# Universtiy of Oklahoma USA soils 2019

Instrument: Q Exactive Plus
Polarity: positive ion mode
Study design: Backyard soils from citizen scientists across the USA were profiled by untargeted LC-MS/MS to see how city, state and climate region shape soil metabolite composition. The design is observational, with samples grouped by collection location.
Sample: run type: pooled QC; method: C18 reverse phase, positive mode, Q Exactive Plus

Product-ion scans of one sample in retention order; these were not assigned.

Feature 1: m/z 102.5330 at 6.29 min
88.0236 18
79.0184 36
70.0132 8
56.9655 100

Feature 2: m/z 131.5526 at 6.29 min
122.0193 97
120.0243 2
104.0092 4
99.0035 44
97.0077 10
86.0968 100
80.9934 2
78.9976 2
69.0705 5
60.9871 2

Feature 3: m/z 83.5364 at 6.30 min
62.5074 41
56.0502 100

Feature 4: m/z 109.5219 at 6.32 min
98.0140 3
96.0097 11
90.9480 3
87.0044 100
86.0067 4
77.9992 13
72.9377 4
69.0453 3

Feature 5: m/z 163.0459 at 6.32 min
163.0457 59
140.0297 100
139.9818 17
138.0339 8
122.0191 10
116.9660 9
105.0335 10
84.9602 10
80.9454 6
76.9284 3
56.9655 3

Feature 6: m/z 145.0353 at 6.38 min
145.0351 21
140.0296 3
122.0193 100
121.9663 23
120.0236 3
104.0088 4
103.9557 3
97.0079 13
84.9600 3
78.9976 6
62.9298 10
60.9872 4

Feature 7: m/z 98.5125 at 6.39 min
57.0453 2
56.9655 100

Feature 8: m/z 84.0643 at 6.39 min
56.0502 100
54.9948 4

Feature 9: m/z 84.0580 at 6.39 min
84.0559 100
78.0414 2
67.0550 3
56.0502 80

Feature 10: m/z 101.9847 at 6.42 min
88.0235 20
79.0184 53
70.0131 13
56.9655 100

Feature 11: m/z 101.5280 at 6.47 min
88.0235 17
79.0183 48
70.0131 16
59.0610 5
56.9655 100

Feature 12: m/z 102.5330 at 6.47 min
88.0235 21
79.0184 49
70.0131 18
56.9655 100
